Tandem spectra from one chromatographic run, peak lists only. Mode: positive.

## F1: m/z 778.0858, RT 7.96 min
110.0728 / 15 | 163.9513 / 15 | 244.9360 / 15 | 399.2617 / 17 | 440.8742 / 16 | 625.0365 / 13 | 693.9982 / 100 | 694.9890 / 16 | 726.9729 / 17 | 736.0480 / 24

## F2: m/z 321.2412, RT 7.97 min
156.9058 / 14 | 175.1450 / 8 | 204.1431 / 10 | 215.0218 / 8 | 268.0448 / 9 | 274.0486 / 9 | 284.9794 / 9 | 319.2287 / 55 | 319.2675 / 11 | 321.2427 / 100

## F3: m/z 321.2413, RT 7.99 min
80.9537 / 6 | 189.0046 / 6 | 257.0816 / 7 | 269.1064 / 5 | 284.1746 / 6 | 285.1083 / 7 | 294.9717 / 6 | 317.2321 / 8 | 319.2264 / 71 | 321.2389 / 100

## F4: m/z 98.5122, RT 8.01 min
80.9751 / 17 | 82.9951 / 32 | 85.0266 / 13 | 87.0048 / 75 | 88.0036 / 20 | 88.0248 / 17 | 94.0279 / 15 | 96.0096 / 100

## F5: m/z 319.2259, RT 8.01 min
97.0985 / 98 | 125.0936 / 91 | 147.0517 / 74 | 157.0181 / 98 | 194.0955 / 100 | 219.1378 / 74 | 253.2578 / 74 | 269.0294 / 77 | 304.2316 / 77 | 317.2201 / 83

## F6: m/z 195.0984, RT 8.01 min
80.9475 / 79 | 84.0895 / 51 | 128.9242 / 42 | 129.0245 / 44 | 135.0442 / 100 | 142.8975 / 39 | 150.0652 / 46 | 172.9769 / 54 | 178.1828 / 58 | 188.9978 / 52

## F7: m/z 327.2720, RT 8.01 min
77.0051 / 100 | 123.1175 / 16 | 157.9705 / 17 | 247.0827 / 17 | 251.1586 / 16 | 273.1872 / 20 | 281.1223 / 18 | 287.0375 / 27 | 297.8584 / 17 | 327.2712 / 49

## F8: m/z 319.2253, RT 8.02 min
95.0880 / 7 | 125.0616 / 7 | 167.0529 / 6 | 177.0146 / 6 | 193.0657 / 6 | 195.1035 / 6 | 212.9717 / 6 | 250.2571 / 7 | 317.2097 / 14 | 319.2243 / 100

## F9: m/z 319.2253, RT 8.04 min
111.0824 / 14 | 167.0540 / 11 | 192.0282 / 22 | 261.0683 / 14 | 263.2299 / 8 | 267.0005 / 17 | 279.0022 / 12 | 279.0666 / 17 | 317.2119 / 42 | 319.2215 / 100

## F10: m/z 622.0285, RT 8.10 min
133.0837 / 4 | 212.9134 / 3 | 227.9263 / 3 | 229.9202 / 4 | 393.9616 / 7 | 477.9827 / 4 | 540.0007 / 10 | 603.4118 / 8 | 620.4498 / 12 | 622.0297 / 100

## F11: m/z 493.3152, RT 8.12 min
107.0170 / 1 | 184.0709 / 1 | 230.1150 / 1 | 259.1161 / 1 | 304.0888 / 1 | 381.1875 / 2 | 409.2518 / 1 | 448.9704 / 1 | 451.1335 / 1 | 493.3148 / 100

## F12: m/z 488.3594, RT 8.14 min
89.0584 / 13 | 121.0654 / 17 | 133.0876 / 29 | 165.0898 / 15 | 233.1886 / 23 | 321.2438 / 13 | 359.2070 / 77 | 471.3306 / 100 | 472.3383 / 33 | 488.3628 / 51

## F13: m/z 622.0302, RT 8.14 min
204.9726 / 4 | 311.9509 / 5 | 331.9592 / 8 | 393.9737 / 4 | 455.9819 / 5 | 477.9890 / 6 | 540.0075 / 9 | 558.0176 / 8 | 620.4323 / 12 | 622.0293 / 100

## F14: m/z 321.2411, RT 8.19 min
97.1038 / 7 | 101.0609 / 8 | 127.1105 / 9 | 158.9333 / 7 | 222.9992 / 10 | 237.0315 / 7 | 262.1557 / 8 | 316.8754 / 9 | 319.2219 / 81 | 321.2413 / 100

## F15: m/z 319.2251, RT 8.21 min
107.0101 / 73 | 120.0559 / 73 | 123.1132 / 78 | 228.9447 / 87 | 273.0621 / 96 | 279.0899 / 100 | 283.1120 / 78 | 285.0972 / 73 | 287.2313 / 71 | 301.0632 / 87

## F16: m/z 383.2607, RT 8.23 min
83.0860 / 19 | 95.0844 / 21 | 143.0150 / 22 | 152.8908 / 19 | 197.9500 / 19 | 297.0019 / 18 | 381.1893 / 19 | 381.2147 / 21 | 381.3284 / 26 | 383.2613 / 100

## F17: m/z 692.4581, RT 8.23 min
161.0193 / 16 | 225.2174 / 13 | 260.8885 / 14 | 268.1485 / 13 | 296.8935 / 16 | 338.8092 / 13 | 393.1538 / 16 | 417.1509 / 19 | 422.2467 / 14 | 692.4604 / 100

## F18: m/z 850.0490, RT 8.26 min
184.0707 / 4 | 254.9740 / 4 | 635.9698 / 5 | 675.9827 / 8 | 694.0175 / 5 | 803.4622 / 6 | 808.0017 / 100 | 809.0072 / 14 | 809.9977 / 4 | 850.0459 / 21

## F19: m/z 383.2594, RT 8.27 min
143.0136 / 10 | 192.9124 / 8 | 269.1876 / 7 | 272.1584 / 7 | 280.9468 / 8 | 307.7960 / 7 | 321.2351 / 8 | 327.1445 / 8 | 381.2428 / 25 | 383.2635 / 100

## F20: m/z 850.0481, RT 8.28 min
184.0783 / 4 | 543.9637 / 3 | 675.9735 / 5 | 676.9807 / 3 | 807.9144 / 7 | 808.0025 / 100 | 809.0006 / 17 | 809.9918 / 6 | 811.0208 / 4 | 850.0486 / 24

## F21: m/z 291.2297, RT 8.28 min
77.0085 / 13 | 82.0248 / 11 | 85.0660 / 14 | 95.0502 / 11 | 109.0683 / 11 | 162.0123 / 11 | 230.0791 / 13 | 249.1054 / 10 | 260.1799 / 11 | 291.2307 / 100

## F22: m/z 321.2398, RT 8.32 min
169.0177 / 6 | 175.0375 / 5 | 177.9487 / 5 | 204.8389 / 5 | 207.0476 / 6 | 213.0055 / 5 | 238.0189 / 5 | 277.2165 / 5 | 319.2264 / 46 | 321.2439 / 100

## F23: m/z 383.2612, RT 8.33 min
132.9996 / 11 | 142.9828 / 10 | 169.0509 / 9 | 209.0103 / 10 | 255.0022 / 11 | 281.1823 / 9 | 321.2468 / 17 | 370.3088 / 12 | 381.3333 / 12 | 383.2588 / 100

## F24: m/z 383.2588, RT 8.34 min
97.0620 / 13 | 137.0634 / 14 | 145.1207 / 18 | 173.0584 / 15 | 176.0263 / 11 | 195.1020 / 25 | 201.0410 / 17 | 213.0769 / 11 | 381.2206 / 12 | 383.2608 / 100

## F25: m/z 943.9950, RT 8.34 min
82.9506 / 20 | 129.1008 / 24 | 157.1113 / 21 | 187.1015 / 20 | 312.0979 / 22 | 358.8904 / 20 | 365.0975 / 20 | 413.2061 / 21 | 452.1557 / 21 | 943.9820 / 100

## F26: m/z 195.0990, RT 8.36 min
91.9674 / 21 | 95.0855 / 20 | 132.9614 / 24 | 135.0455 / 100 | 136.8678 / 20 | 149.0631 / 22 | 160.1207 / 41 | 167.0714 / 31 | 169.1000 / 27 | 169.1609 / 21

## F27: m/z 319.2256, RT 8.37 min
89.0588 / 4 | 123.0595 / 5 | 123.1165 / 5 | 159.0644 / 4 | 192.0202 / 4 | 201.2348 / 4 | 237.1180 / 4 | 268.9857 / 4 | 275.2518 / 4 | 319.2278 / 100

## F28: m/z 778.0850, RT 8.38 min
154.0818 / 19 | 177.1142 / 20 | 184.0761 / 17 | 195.0282 / 17 | 217.0827 / 16 | 236.9623 / 20 | 367.0922 / 18 | 693.9919 / 100 | 736.0303 / 32 | 778.0859 / 41

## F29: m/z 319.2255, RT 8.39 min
81.0701 / 8 | 135.0006 / 8 | 177.0174 / 8 | 191.1072 / 7 | 241.1078 / 8 | 269.0872 / 8 | 286.2246 / 9 | 291.9203 / 8 | 315.2198 / 8 | 319.2239 / 100

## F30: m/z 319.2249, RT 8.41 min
111.1184 / 7 | 146.1020 / 8 | 152.9983 / 10 | 160.0755 / 8 | 209.1216 / 8 | 218.1785 / 8 | 225.1153 / 9 | 240.0976 / 14 | 317.1976 / 8 | 319.2227 / 100

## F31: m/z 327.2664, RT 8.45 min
77.0060 / 100 | 95.0151 / 46 | 113.1306 / 14 | 118.0724 / 15 | 127.0084 / 15 | 132.0923 / 13 | 161.1297 / 14 | 165.1150 / 17 | 283.2645 / 17 | 327.2664 / 97

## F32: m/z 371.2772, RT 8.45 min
77.0059 / 11 | 124.0883 / 10 | 129.0546 / 17 | 181.0545 / 11 | 208.9938 / 10 | 223.1295 / 10 | 315.8818 / 11 | 331.3036 / 19 | 355.0662 / 17 | 371.2812 / 100

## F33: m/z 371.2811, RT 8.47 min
77.0025 / 11 | 131.0893 / 11 | 242.1429 / 13 | 253.1080 / 11 | 268.9734 / 13 | 285.0125 / 16 | 331.3051 / 19 | 356.0703 / 15 | 369.2805 / 14 | 371.2825 / 100

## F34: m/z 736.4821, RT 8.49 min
165.0954 / 20 | 224.9407 / 22 | 233.1937 / 26 | 357.8949 / 19 | 440.3023 / 21 | 452.9028 / 22 | 480.8191 / 20 | 532.1327 / 22 | 628.3376 / 24 | 736.4864 / 100

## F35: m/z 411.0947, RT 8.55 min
83.0874 / 9 | 175.0771 / 11 | 208.0314 / 7 | 276.0879 / 7 | 299.0731 / 7 | 329.6990 / 6 | 332.9760 / 6 | 352.1166 / 7 | 371.1565 / 8 | 411.0961 / 100

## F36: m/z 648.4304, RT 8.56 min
184.0745 / 15 | 217.1526 / 11 | 277.2153 / 12 | 298.9111 / 13 | 321.2474 / 17 | 333.1517 / 12 | 370.9380 / 11 | 381.2558 / 11 | 519.0937 / 11 | 648.4378 / 100

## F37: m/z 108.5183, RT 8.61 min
77.9987 / 71 | 79.0579 / 32 | 86.0040 / 53 | 87.0059 / 100 | 96.0074 / 60 | 98.0165 / 89 | 99.0231 / 48 | 105.0153 / 33 | 106.0348 / 26

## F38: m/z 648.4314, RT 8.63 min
87.0437 / 14 | 107.9693 / 10 | 117.0567 / 12 | 267.1092 / 15 | 309.9660 / 11 | 504.7466 / 11 | 547.1882 / 11 | 603.4272 / 11 | 646.3459 / 11 | 648.4294 / 100

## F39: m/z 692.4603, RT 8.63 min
119.0827 / 16 | 132.9623 / 17 | 143.0130 / 15 | 163.1063 / 17 | 272.8371 / 19 | 277.2219 / 18 | 278.0902 / 15 | 535.2986 / 15 | 648.4077 / 17 | 692.4552 / 100

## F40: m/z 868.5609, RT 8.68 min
121.0632 / 14 | 133.0918 / 13 | 151.0692 / 16 | 205.1135 / 13 | 206.8819 / 14 | 207.1334 / 15 | 233.1882 / 45 | 272.9656 / 13 | 493.0605 / 14 | 868.5630 / 100

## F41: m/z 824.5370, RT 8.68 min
121.0655 / 12 | 136.0856 / 13 | 183.0651 / 11 | 184.0751 / 18 | 233.1861 / 10 | 249.1329 / 10 | 421.2084 / 10 | 637.9340 / 10 | 822.0038 / 19 | 824.5399 / 100

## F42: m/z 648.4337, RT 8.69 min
147.0815 / 14 | 166.0927 / 15 | 184.0701 / 15 | 248.0912 / 15 | 277.2173 / 19 | 317.2059 / 16 | 367.2664 / 16 | 605.4050 / 15 | 644.8989 / 16 | 648.4329 / 100

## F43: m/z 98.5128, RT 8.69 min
79.0190 / 21 | 87.0045 / 100 | 88.0032 / 10 | 96.0095 / 56 | 97.0089 / 38

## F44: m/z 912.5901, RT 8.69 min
109.1026 / 17 | 117.0906 / 18 | 133.0887 / 21 | 155.0288 / 19 | 184.0703 / 27 | 196.0609 / 18 | 269.1338 / 18 | 277.2179 / 34 | 601.2751 / 23 | 912.5953 / 100

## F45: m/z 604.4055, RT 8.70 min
86.9427 / 18 | 177.1097 / 15 | 184.0676 / 21 | 233.1928 / 28 | 277.2191 / 21 | 319.2362 / 17 | 336.9656 / 23 | 444.1174 / 19 | 451.9319 / 17 | 604.4052 / 100

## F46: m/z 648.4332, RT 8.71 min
86.0988 / 11 | 125.0212 / 11 | 197.0684 / 12 | 232.9167 / 14 | 233.1927 / 27 | 277.2180 / 17 | 386.1840 / 12 | 448.2581 / 12 | 566.9398 / 18 | 648.4361 / 100

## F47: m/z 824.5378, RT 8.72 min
84.0826 / 13 | 93.0701 / 14 | 133.0886 / 23 | 143.0663 / 13 | 184.0715 / 31 | 244.8933 / 13 | 259.2048 / 12 | 278.2310 / 13 | 399.2234 / 15 | 824.5373 / 100

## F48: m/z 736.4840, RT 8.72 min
149.0456 / 12 | 233.1941 / 18 | 240.9935 / 12 | 320.9879 / 13 | 365.2734 / 17 | 394.1959 / 15 | 435.8379 / 12 | 471.2250 / 12 | 638.1744 / 15 | 736.4834 / 100

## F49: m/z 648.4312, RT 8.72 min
121.0636 / 14 | 125.0531 / 15 | 192.1103 / 15 | 233.1906 / 34 | 264.1627 / 13 | 320.2252 / 16 | 364.9332 / 14 | 535.2125 / 14 | 603.3957 / 18 | 648.4312 / 100

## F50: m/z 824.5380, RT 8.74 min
84.0430 / 18 | 121.0613 / 26 | 184.0726 / 84 | 199.0609 / 19 | 203.0698 / 21 | 205.1025 / 34 | 324.9624 / 20 | 337.2245 / 18 | 565.0587 / 26 | 824.5350 / 100

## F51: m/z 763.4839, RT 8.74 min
125.0002 / 21 | 169.0911 / 15 | 184.0750 / 100 | 205.1028 / 21 | 247.0589 / 16 | 277.2177 / 18 | 299.0611 / 14 | 420.8364 / 15 | 669.1583 / 15 | 735.5018 / 29

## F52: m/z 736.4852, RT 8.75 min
87.0438 / 3 | 89.0629 / 7 | 113.1052 / 3 | 165.0884 / 4 | 168.1099 / 3 | 175.0918 / 5 | 233.1923 / 5 | 277.2211 / 3 | 692.4625 / 3 | 736.4879 / 100

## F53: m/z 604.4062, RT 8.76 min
89.0584 / 27 | 165.0923 / 16 | 208.8966 / 19 | 255.7991 / 17 | 275.1860 / 17 | 277.2211 / 24 | 298.1633 / 19 | 329.2887 / 26 | 436.7573 / 20 | 604.4060 / 100

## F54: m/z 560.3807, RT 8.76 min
89.0610 / 17 | 215.1052 / 14 | 215.1264 / 15 | 222.1478 / 13 | 272.8867 / 15 | 356.7648 / 12 | 417.1491 / 16 | 420.2732 / 17 | 507.5533 / 16 | 560.3772 / 100

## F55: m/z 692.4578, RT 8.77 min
89.0615 / 5 | 134.0918 / 3 | 147.0774 / 4 | 183.1196 / 3 | 205.1093 / 8 | 233.1926 / 11 | 277.2199 / 12 | 321.2465 / 3 | 675.4641 / 3 | 692.4577 / 100

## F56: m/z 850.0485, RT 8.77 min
184.0750 / 9 | 227.9313 / 7 | 256.9635 / 8 | 299.9242 / 8 | 317.9383 / 7 | 334.9848 / 8 | 421.9231 / 7 | 808.0026 / 100 | 809.0068 / 21 | 810.0060 / 8

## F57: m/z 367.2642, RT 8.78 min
119.0242 / 15 | 189.0056 / 15 | 224.0256 / 15 | 262.8658 / 15 | 277.1837 / 25 | 307.2525 / 15 | 327.7602 / 15 | 351.2426 / 22 | 365.2573 / 20 | 367.2642 / 100

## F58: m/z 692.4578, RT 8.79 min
89.0604 / 5 | 121.0636 / 4 | 125.0228 / 2 | 147.0799 / 3 | 161.0822 / 2 | 205.1064 / 3 | 233.1947 / 11 | 277.2164 / 7 | 278.2179 / 3 | 692.4584 / 100

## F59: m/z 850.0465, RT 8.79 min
184.0761 / 7 | 227.9185 / 8 | 236.9564 / 8 | 505.7668 / 6 | 675.9895 / 10 | 676.9982 / 6 | 807.9473 / 14 | 808.0024 / 100 | 809.0060 / 16 | 850.0491 / 11

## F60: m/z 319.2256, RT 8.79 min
92.9455 / 4 | 147.0150 / 5 | 170.0656 / 4 | 180.9562 / 4 | 237.0161 / 5 | 261.1871 / 4 | 279.1874 / 4 | 287.0162 / 3 | 297.0365 / 4 | 319.2267 / 100

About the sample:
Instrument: maXis 4G
This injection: run type: blank
Title: Nobel twin study blood plasma
